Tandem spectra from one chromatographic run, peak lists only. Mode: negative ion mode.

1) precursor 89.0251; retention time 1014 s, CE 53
m/e | Abund
:--- | :---
51.6070 | 3
55.6412 | 3
59.0136 | 4
60.9930 | 4
73.4594 | 3
89.0251 | 100

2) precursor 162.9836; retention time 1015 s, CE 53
m/e | Abund
:--- | :---
61.9883 | 100
91.9888 | 27
104.1417 | 28
118.9940 | 67
119.8420 | 31

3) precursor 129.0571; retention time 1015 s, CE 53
m/e | Abund
:--- | :---
70.9879 | 8
84.9436 | 100
95.9162 | 8
117.8509 | 8

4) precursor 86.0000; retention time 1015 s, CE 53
m/e | Abund
:--- | :---
53.9232 | 19
72.8491 | 21
84.3790 | 21
86.0006 | 100

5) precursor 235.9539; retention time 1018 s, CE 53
m/e | Abund
:--- | :---
61.9883 | 100

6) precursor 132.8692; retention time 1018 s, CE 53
m/e | Abund
:--- | :---
52.9779 | 3
53.9882 | 3
68.9958 | 88
112.9875 | 15
132.8693 | 100

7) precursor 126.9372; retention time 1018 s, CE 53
m/e | Abund
:--- | :---
82.9466 | 100
91.9905 | 9

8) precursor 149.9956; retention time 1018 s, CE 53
m/e | Abund
:--- | :---
50.9763 | 63
52.3621 | 73
82.4833 | 80
86.7020 | 89
138.5106 | 98
149.9965 | 100

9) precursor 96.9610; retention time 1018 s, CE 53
m/e | Abund
:--- | :---
78.9594 | 31
79.9578 | 42
91.9905 | 5
96.9611 | 100

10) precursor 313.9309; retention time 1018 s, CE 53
m/e | Abund
:--- | :---
50.1233 | 5
52.7140 | 5
53.8552 | 6
61.9884 | 100
67.8064 | 7
82.5529 | 6
82.9956 | 6
140.1950 | 7
294.1480 | 8

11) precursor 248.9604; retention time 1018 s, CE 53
m/e | Abund
:--- | :---
62.0332 | 53
91.9902 | 100
99.9270 | 87
175.8103 | 71
197.2484 | 70
213.1481 | 64

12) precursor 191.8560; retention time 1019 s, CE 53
m/e | Abund
:--- | :---
50.9559 | 12
61.9883 | 100
62.0894 | 14
84.0465 | 17
91.9914 | 23
107.9880 | 17
145.8634 | 44

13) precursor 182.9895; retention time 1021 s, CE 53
m/e | Abund
:--- | :---
68.9958 | 100
112.9871 | 31

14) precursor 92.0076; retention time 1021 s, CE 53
m/e | Abund
:--- | :---
58.6225 | 76
59.1000 | 88
62.9677 | 100
87.3657 | 78

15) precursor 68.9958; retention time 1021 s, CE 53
m/e | Abund
:--- | :---
66.6355 | 100

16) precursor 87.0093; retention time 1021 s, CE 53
m/e | Abund
:--- | :---
57.8339 | 44
64.8456 | 47
65.7851 | 43
87.0095 | 100

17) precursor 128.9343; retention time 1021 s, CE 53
m/e | Abund
:--- | :---
54.7288 | 10
58.1889 | 9
60.4337 | 9
84.9438 | 100
91.9936 | 16
96.6259 | 13
98.3708 | 12
116.6848 | 11

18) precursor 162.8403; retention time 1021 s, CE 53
m/e | Abund
:--- | :---
57.0441 | 16
61.9883 | 80
91.9913 | 28
118.9940 | 52
162.8403 | 100

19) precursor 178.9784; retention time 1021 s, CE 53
m/e | Abund
:--- | :---
50.2206 | 4
60.1779 | 5
66.5402 | 5
75.1267 | 5
84.9913 | 100
91.9930 | 7
97.0218 | 5
108.5333 | 6

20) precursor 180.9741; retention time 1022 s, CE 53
m/e | Abund
:--- | :---
53.9064 | 29
68.9961 | 57
78.8786 | 30
83.0259 | 100
91.9904 | 64
92.9212 | 72
96.9615 | 57
112.9872 | 33

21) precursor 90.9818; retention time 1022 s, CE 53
m/e | Abund
:--- | :---
69.3771 | 100

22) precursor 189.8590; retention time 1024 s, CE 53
m/e | Abund
:--- | :---
60.9707 | 3
61.9884 | 100
91.9909 | 6
143.8666 | 58
161.8771 | 35
189.8596 | 7

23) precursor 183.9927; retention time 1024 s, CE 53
m/e | Abund
:--- | :---
68.9959 | 100
69.9993 | 50
112.9871 | 8
113.9905 | 24
137.9066 | 3

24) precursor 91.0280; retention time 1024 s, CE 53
m/e | Abund
:--- | :---
56.8226 | 93
70.9335 | 100
71.9382 | 81

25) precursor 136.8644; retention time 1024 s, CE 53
m/e | Abund
:--- | :---
91.9932 | 11
93.0354 | 28
127.9870 | 8
136.8641 | 100

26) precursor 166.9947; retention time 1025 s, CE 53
m/e | Abund
:--- | :---
50.0664 | 9
54.0100 | 10
68.9959 | 100
69.0095 | 15
70.9670 | 12
106.0349 | 14

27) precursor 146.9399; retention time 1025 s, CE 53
m/e | Abund
:--- | :---
61.9883 | 100

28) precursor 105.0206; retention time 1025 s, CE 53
m/e | Abund
:--- | :---
59.0138 | 100
76.1024 | 16
91.9908 | 17
95.9751 | 17
96.9921 | 18
99.8528 | 17

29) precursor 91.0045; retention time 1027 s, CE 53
m/e | Abund
:--- | :---
50.3302 | 100
50.4517 | 85
55.4455 | 88
59.2916 | 95
63.9209 | 95

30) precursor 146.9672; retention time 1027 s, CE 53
m/e | Abund
:--- | :---
61.9883 | 100

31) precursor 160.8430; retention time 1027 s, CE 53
m/e | Abund
:--- | :---
55.3339 | 16
83.1120 | 17
91.9892 | 19
108.5527 | 17
160.8427 | 100

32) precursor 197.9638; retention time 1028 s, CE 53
m/e | Abund
:--- | :---
61.9884 | 100
68.9960 | 24
103.9780 | 8
112.9872 | 5
144.9650 | 4

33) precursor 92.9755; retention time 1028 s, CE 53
m/e | Abund
:--- | :---
65.0145 | 100
65.9017 | 71

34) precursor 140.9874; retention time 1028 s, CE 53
m/e | Abund
:--- | :---
54.0040 | 36
68.9958 | 100
75.0057 | 38
87.9385 | 47
116.9833 | 46

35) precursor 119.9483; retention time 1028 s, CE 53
m/e | Abund
:--- | :---
56.6185 | 3
61.9883 | 100
62.4058 | 4
63.3724 | 4
69.1801 | 4
69.4169 | 4
91.9920 | 12
96.2572 | 5
114.7602 | 5

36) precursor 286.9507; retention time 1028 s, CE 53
m/e | Abund
:--- | :---
51.9405 | 5
58.8964 | 4
68.9958 | 100
70.8983 | 5
96.8914 | 5
112.9871 | 17
214.9158 | 10

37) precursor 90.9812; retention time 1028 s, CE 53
m/e | Abund
:--- | :---
57.0404 | 76
57.9677 | 72
69.9977 | 82
72.9936 | 100

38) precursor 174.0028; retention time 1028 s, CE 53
m/e | Abund
:--- | :---
52.5705 | 8
61.9883 | 100
71.7118 | 9
72.0460 | 9
80.7348 | 8
97.0198 | 8
127.6497 | 9
146.4587 | 9

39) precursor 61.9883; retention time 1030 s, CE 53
m/e | Abund
:--- | :---
61.9884 | 100

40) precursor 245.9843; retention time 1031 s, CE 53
m/e | Abund
:--- | :---
61.9884 | 100

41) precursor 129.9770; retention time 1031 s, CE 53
m/e | Abund
:--- | :---
61.9883 | 100

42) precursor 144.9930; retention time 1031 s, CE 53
m/e | Abund
:--- | :---
56.9121 | 13
78.9661 | 100
80.9962 | 100
81.8956 | 17
91.9903 | 17
96.9771 | 22
98.9731 | 67

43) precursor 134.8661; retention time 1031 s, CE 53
m/e | Abund
:--- | :---
50.9968 | 3
89.0252 | 3
115.0464 | 3
134.8669 | 100

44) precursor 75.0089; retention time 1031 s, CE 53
m/e | Abund
:--- | :---
54.6720 | 3
70.7457 | 4
75.0090 | 100

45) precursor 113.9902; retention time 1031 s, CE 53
m/e | Abund
:--- | :---
53.6634 | 11
63.3564 | 14
64.6431 | 13
66.1649 | 13
68.9958 | 100
69.9993 | 87
93.4544 | 14
110.5108 | 12

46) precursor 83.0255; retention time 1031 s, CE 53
m/e | Abund
:--- | :---
62.1553 | 6
69.7582 | 8
83.0256 | 100

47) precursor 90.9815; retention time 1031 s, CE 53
m/e | Abund
:--- | :---
52.5992 | 73
77.0666 | 100

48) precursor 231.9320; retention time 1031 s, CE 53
m/e | Abund
:--- | :---
55.8977 | 11
61.9883 | 100
91.9896 | 13
99.9272 | 39
200.2172 | 14

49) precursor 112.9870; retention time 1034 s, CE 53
m/e | Abund
:--- | :---
68.9958 | 100
112.9872 | 4

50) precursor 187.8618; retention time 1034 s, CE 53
m/e | Abund
:--- | :---
61.9883 | 100
141.8694 | 57
159.8801 | 39
187.8621 | 4

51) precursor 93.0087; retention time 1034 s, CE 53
m/e | Abund
:--- | :---
60.9155 | 81
65.0147 | 100
69.4152 | 66
74.2753 | 65
93.0102 | 96

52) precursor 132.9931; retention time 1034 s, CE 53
m/e | Abund
:--- | :---
59.3821 | 4
59.5225 | 4
64.2800 | 5
68.9958 | 100
112.9871 | 16
125.4996 | 4

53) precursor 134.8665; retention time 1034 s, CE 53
m/e | Abund
:--- | :---
52.0346 | 3
61.9130 | 3
89.0250 | 3
95.8899 | 4
134.8669 | 100

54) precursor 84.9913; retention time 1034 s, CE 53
m/e | Abund
:--- | :---
83.1950 | 12
84.9914 | 100

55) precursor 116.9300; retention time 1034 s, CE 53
m/e | Abund
:--- | :---
62.9603 | 7
99.9269 | 100
104.1155 | 10
116.9300 | 48

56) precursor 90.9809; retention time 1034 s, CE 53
m/e | Abund
:--- | :---
53.6597 | 85
63.4050 | 98
78.5764 | 100

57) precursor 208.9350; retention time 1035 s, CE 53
m/e | Abund
:--- | :---
68.9961 | 100
91.9904 | 33
112.9863 | 22
154.9484 | 34

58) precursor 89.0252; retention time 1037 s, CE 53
m/e | Abund
:--- | :---
51.7406 | 3
63.6030 | 4
72.7485 | 4
79.0811 | 4
89.0253 | 100

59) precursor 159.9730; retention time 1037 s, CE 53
m/e | Abund
:--- | :---
61.9884 | 100
91.9926 | 5
113.9563 | 3
115.0723 | 3
141.8699 | 8

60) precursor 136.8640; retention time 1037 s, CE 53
m/e | Abund
:--- | :---
91.9908 | 15
93.0355 | 30
124.9594 | 10
130.1544 | 11
136.8642 | 100

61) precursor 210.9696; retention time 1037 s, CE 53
m/e | Abund
:--- | :---
50.9372 | 6
68.9958 | 100
99.4194 | 7
112.9874 | 11
149.3728 | 8
161.6497 | 8

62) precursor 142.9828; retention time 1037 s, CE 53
m/e | Abund
:--- | :---
75.0091 | 100
78.6198 | 64
119.9163 | 72

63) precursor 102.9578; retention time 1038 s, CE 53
m/e | Abund
:--- | :---
51.0553 | 32
57.0345 | 29
59.0138 | 100
61.9884 | 33
91.9898 | 71

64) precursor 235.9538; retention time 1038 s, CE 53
m/e | Abund
:--- | :---
51.6546 | 5
61.9883 | 100
120.4678 | 6
134.0792 | 5
151.6135 | 6

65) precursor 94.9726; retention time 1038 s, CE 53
m/e | Abund
:--- | :---
52.0776 | 61
61.0364 | 70
68.0140 | 100
91.9911 | 94

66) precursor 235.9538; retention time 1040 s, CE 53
m/e | Abund
:--- | :---
61.9884 | 100

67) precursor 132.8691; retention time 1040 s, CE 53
m/e | Abund
:--- | :---
68.9958 | 74
91.9919 | 7
112.9870 | 12
132.8693 | 100

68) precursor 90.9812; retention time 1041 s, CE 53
m/e | Abund
:--- | :---
53.3379 | 92
77.1830 | 85
84.9040 | 98
86.2063 | 100

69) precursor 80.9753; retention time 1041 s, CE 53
m/e | Abund
:--- | :---
63.1646 | 100

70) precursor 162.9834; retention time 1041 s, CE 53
m/e | Abund
:--- | :---
61.9883 | 100
101.1125 | 27
108.8591 | 20
118.9935 | 33

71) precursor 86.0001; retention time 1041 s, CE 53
m/e | Abund
:--- | :---
51.0852 | 14
58.0418 | 17
64.1860 | 18
86.0002 | 100

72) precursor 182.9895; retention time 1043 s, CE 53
m/e | Abund
:--- | :---
68.9958 | 100
112.9871 | 29

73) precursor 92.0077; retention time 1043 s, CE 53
m/e | Abund
:--- | :---
51.8959 | 78
54.7733 | 94
55.8970 | 78
62.7609 | 81
65.6502 | 87
79.4089 | 100
82.3927 | 86

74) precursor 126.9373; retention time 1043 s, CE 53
m/e | Abund
:--- | :---
50.6090 | 5
62.0722 | 4
69.5515 | 5
82.9465 | 100

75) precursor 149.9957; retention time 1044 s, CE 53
m/e | Abund
:--- | :---
66.8877 | 100
91.9915 | 98
103.7020 | 95
114.6564 | 92

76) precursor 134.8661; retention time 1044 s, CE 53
m/e | Abund
:--- | :---
55.9661 | 3
61.0709 | 3
89.0251 | 4
92.1282 | 4
134.8668 | 100

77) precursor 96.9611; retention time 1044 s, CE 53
m/e | Abund
:--- | :---
78.9594 | 28
79.9578 | 40
82.0965 | 2
91.9933 | 3
96.9611 | 100

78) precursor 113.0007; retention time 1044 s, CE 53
m/e | Abund
:--- | :---
68.9958 | 100

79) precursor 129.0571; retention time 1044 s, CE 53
m/e | Abund
:--- | :---
51.0409 | 8
55.2712 | 7
60.5268 | 7
61.9882 | 11
66.4140 | 9
66.7001 | 8
75.5852 | 8
84.9438 | 100
101.2182 | 8
111.5077 | 10

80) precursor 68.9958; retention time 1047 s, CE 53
m/e | Abund
:--- | :---
54.1492 | 100

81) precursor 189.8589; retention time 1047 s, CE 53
m/e | Abund
:--- | :---
61.9883 | 100
143.8665 | 56
161.8773 | 37
189.8607 | 9

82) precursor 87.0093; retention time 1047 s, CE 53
m/e | Abund
:--- | :---
57.0716 | 32
87.0094 | 100

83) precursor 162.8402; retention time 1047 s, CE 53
m/e | Abund
:--- | :---
61.9884 | 78
62.8963 | 14
88.9344 | 15
113.8779 | 17
118.9940 | 34
162.8407 | 100

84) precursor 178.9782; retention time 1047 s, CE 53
m/e | Abund
:--- | :---
59.8850 | 5
64.4427 | 6
75.9049 | 6
84.9912 | 100
98.5557 | 6
99.3353 | 7

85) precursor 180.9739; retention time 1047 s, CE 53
m/e | Abund
:--- | :---
74.8771 | 33
83.0257 | 92
91.9900 | 59
92.9207 | 100
112.9870 | 50

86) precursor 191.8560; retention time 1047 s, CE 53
m/e | Abund
:--- | :---
51.0789 | 11
61.9883 | 100
91.9924 | 18
145.8638 | 38
163.8752 | 25

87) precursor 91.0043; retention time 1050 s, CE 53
m/e | Abund
:--- | :---
52.3477 | 80
54.1821 | 71
57.1137 | 85
58.6810 | 86
67.0879 | 100
85.1670 | 77

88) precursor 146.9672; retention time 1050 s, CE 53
m/e | Abund
:--- | :---
61.9883 | 100

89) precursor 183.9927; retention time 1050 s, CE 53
m/e | Abund
:--- | :---
68.9958 | 100
69.9992 | 47
112.9871 | 13
113.9904 | 25
137.9068 | 4

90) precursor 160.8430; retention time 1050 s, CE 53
m/e | Abund
:--- | :---
61.9883 | 24
62.8955 | 11
79.0523 | 12
91.9921 | 18
112.1115 | 13
122.0780 | 12
160.8433 | 100

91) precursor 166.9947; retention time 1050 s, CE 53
m/e | Abund
:--- | :---
57.8075 | 13
60.8473 | 13
68.9960 | 100
69.0097 | 28
80.8479 | 12
106.3265 | 13
113.9698 | 15
162.6239 | 15

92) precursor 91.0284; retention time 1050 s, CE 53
m/e | Abund
:--- | :---
50.4065 | 73
82.9228 | 100

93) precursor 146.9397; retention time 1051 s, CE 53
m/e | Abund
:--- | :---
61.9883 | 100

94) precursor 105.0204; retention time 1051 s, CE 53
m/e | Abund
:--- | :---
50.7714 | 11
53.2778 | 14
55.8281 | 11
59.0138 | 100
63.7709 | 11
74.5642 | 14

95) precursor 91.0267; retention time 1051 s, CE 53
m/e | Abund
:--- | :---
56.3582 | 75
59.2830 | 86
78.7026 | 100

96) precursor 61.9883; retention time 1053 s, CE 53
m/e | Abund
:--- | :---
61.9884 | 100

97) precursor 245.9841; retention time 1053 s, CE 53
m/e | Abund
:--- | :---
61.9883 | 100

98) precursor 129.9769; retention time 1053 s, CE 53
m/e | Abund
:--- | :---
61.9883 | 100

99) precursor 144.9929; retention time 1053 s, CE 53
m/e | Abund
:--- | :---
71.0613 | 16
78.9662 | 75
80.9925 | 21
80.9962 | 100
91.9935 | 18
96.9777 | 17
98.9732 | 63
130.9419 | 17

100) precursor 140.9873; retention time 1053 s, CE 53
m/e | Abund
:--- | :---
65.8874 | 30
68.9959 | 100
70.4488 | 37
73.7680 | 29
74.2154 | 31
94.0827 | 33
115.7290 | 38

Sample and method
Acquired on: Thermo Q Exactive Orbitrap
Run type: blank
Project: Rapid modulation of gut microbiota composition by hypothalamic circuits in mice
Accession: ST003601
